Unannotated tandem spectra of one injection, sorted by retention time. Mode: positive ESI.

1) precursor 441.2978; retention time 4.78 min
DOMINANT [50-100%]: 441.3024. MAJOR [20-50%]: 172.9433. MINOR [5-20%]: 383.3093 / 381.0273 / 380.9929 / 380.9571 / 336.8921. TRACE [0-5%]: 320.9814 / 320.9536 / 214.9494.

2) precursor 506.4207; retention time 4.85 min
DOMINANT [50-100%]: 506.4229 / 88.1127. MINOR [5-20%]: 116.1427. TRACE [0-5%]: 471.2302 / 116.1483.

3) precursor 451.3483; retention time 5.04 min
DOMINANT [50-100%]: 451.3538. MAJOR [20-50%]: 352.3569. MINOR [5-20%]: 390.9775 / 373.9594 / 328.9757 / 327.0088 / 102.1243 / 88.1124. TRACE [0-5%]: 434.3396 / 388.9839 / 286.9598 / 60.0658 / 59.0631.

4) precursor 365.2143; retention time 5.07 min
DOMINANT [50-100%]: 320.9313 / 304.9691 / 244.9155 / 199.0089. MAJOR [20-50%]: 346.9217 / 304.8997 / 263.0243 / 245.0196 / 218.8867 / 217.0238 / 203.0487 / 201.0045 / 156.9655 / 98.9752. MINOR [5-20%]: 305.0003 / 264.1391 / 185.0421 / 80.9490.

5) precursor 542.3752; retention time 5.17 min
DOMINANT [50-100%]: 507.3346. MAJOR [20-50%]: 225.0051. MINOR [5-20%]: 253.0354 / 88.1139.

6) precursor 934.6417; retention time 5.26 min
DOMINANT [50-100%]: 934.6385. MAJOR [20-50%]: 749.4284. MINOR [5-20%]: 731.4148 / 693.3619 / 639.4178 / 637.2998 / 581.2445 / 527.2988 / 471.2340 / 415.1737. TRACE [0-5%]: 843.5412 / 805.5051 / 805.4828 / 787.4963 / 675.3438 / 619.2854 / 583.3553 / 563.2270.

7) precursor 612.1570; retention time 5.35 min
DOMINANT [50-100%]: 355.0704 / 281.0517. MAJOR [20-50%]: 297.0824 / 223.0638. MINOR [5-20%]: 595.1557 / 595.1335 / 373.0794 / 371.0971 / 266.9976 / 207.0316.

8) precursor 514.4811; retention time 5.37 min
DOMINANT [50-100%]: 514.4878 / 88.1125.

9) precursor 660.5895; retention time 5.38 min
DOMINANT [50-100%]: 270.3147.

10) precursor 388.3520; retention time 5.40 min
DOMINANT [50-100%]: 388.3515 / 371.2280. MAJOR [20-50%]: 371.3135. MINOR [5-20%]: 328.1035 / 259.1836 / 241.1707 / 147.0663 / 133.0909 / 89.0602 / 55.0575. TRACE [0-5%]: 129.0517 / 60.0881.

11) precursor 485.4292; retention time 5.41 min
DOMINANT [50-100%]: 485.4322. MINOR [5-20%]: 59.0603.

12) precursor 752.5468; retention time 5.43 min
DOMINANT [50-100%]: 752.5521. MINOR [5-20%]: 717.3004 / 100.1112. TRACE [0-5%]: 653.4496 / 119.0910.

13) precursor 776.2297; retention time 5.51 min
DOMINANT [50-100%]: 776.2286. MAJOR [20-50%]: 371.1013 / 355.0682. MINOR [5-20%]: 741.1951 / 503.0988 / 445.1204 / 429.0866 / 341.0206 / 281.0513 / 266.9928 / 223.0649. TRACE [0-5%]: 716.0998 / 519.1336 / 415.0327 / 389.1133 / 326.9732 / 297.0800 / 207.0339.

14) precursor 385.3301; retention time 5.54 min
DOMINANT [50-100%]: 385.3275 / 324.9873 / 255.1261 / 227.1291 / 166.0944 / 59.0638. MAJOR [20-50%]: 368.3478 / 324.9601 / 280.9781 / 280.9561 / 264.9579 / 256.1385 / 228.1347 / 218.9852. MINOR [5-20%]: 219.0103 / 209.1143 / 73.0284 / 57.0743.

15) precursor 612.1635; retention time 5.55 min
DOMINANT [50-100%]: 355.0654 / 297.0853 / 281.0533 / 223.0657. MAJOR [20-50%]: 593.9127 / 551.8672 / 507.9273 / 491.9075 / 491.8622 / 427.8839. MINOR [5-20%]: 595.1429 / 533.8371 / 505.0907 / 357.0698 / 266.9922.

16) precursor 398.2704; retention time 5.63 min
DOMINANT [50-100%]: 353.9826 / 269.1069. MAJOR [20-50%]: 277.9204 / 88.1097. MINOR [5-20%]: 234.9545 / 187.9079 / 186.9158.

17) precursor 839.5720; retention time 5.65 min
DOMINANT [50-100%]: 579.5375. MAJOR [20-50%]: 839.5767. MINOR [5-20%]: 822.5545. TRACE [0-5%]: 449.3569.

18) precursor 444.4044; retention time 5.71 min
DOMINANT [50-100%]: 427.3768 / 427.3076 / 315.1750. MAJOR [20-50%]: 315.1881 / 185.1164. TRACE [0-5%]: 371.2257 / 315.2584 / 139.1143.

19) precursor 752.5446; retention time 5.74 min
DOMINANT [50-100%]: 752.5408. MINOR [5-20%]: 717.3058 / 671.2366. TRACE [0-5%]: 653.4522 / 361.2481 / 361.2307 / 100.1090.

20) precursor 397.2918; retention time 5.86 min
DOMINANT [50-100%]: 397.2911. MAJOR [20-50%]: 337.0083 / 276.9411 / 232.9556 / 216.9463. MINOR [5-20%]: 355.2104 / 338.9742 / 336.9758 / 336.9622 / 294.9391 / 285.1680 / 258.9459 / 256.9682 / 214.9420 / 209.0759. TRACE [0-5%]: 293.0369 / 274.9485 / 232.9261.

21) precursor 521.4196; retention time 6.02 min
DOMINANT [50-100%]: 521.4124 / 465.3547. MAJOR [20-50%]: 433.3354. MINOR [5-20%]: 461.1174 / 398.9020 / 213.0805 / 181.0466 / 163.0385. TRACE [0-5%]: 400.9724 / 153.0596.

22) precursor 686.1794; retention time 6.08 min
DOMINANT [50-100%]: 686.1808 / 355.0702. MAJOR [20-50%]: 371.1017 / 281.0499. MINOR [5-20%]: 429.0858 / 297.0853 / 266.9979 / 223.0626. TRACE [0-5%]: 669.1752 / 669.1512 / 373.0783 / 341.0108 / 207.0302.

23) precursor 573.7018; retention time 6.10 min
DOMINANT [50-100%]: 573.7011. TRACE [0-5%]: 59.0653.

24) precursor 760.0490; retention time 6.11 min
DOMINANT [50-100%]: 760.0380 / 579.5348. MINOR [5-20%]: 579.5618 / 184.0750. TRACE [0-5%]: 581.4073 / 534.5158.

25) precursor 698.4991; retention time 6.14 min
DOMINANT [50-100%]: 698.5015 / 681.4700. MINOR [5-20%]: 681.3753 / 119.0850.

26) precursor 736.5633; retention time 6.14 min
DOMINANT [50-100%]: 736.5653. MINOR [5-20%]: 611.2622 / 534.5145 / 516.5350 / 294.2767. TRACE [0-5%]: 149.0259.

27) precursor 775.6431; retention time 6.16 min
DOMINANT [50-100%]: 717.5898. MAJOR [20-50%]: 184.0733. MINOR [5-20%]: 775.6423.

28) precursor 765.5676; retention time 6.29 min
DOMINANT [50-100%]: 580.5383. MINOR [5-20%]: 579.5337.

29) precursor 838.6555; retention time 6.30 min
DOMINANT [50-100%]: 838.6442. MAJOR [20-50%]: 740.5617. MINOR [5-20%]: 680.5065 / 579.5344 / 448.2379 / 88.1173. TRACE [0-5%]: 739.5859.

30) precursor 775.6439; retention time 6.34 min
DOMINANT [50-100%]: 717.5888. MAJOR [20-50%]: 775.6434. MINOR [5-20%]: 715.4578 / 184.0731. TRACE [0-5%]: 445.2044.

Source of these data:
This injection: method: QTOF positive mode; run type: standard; material: lipid standards
Dataset: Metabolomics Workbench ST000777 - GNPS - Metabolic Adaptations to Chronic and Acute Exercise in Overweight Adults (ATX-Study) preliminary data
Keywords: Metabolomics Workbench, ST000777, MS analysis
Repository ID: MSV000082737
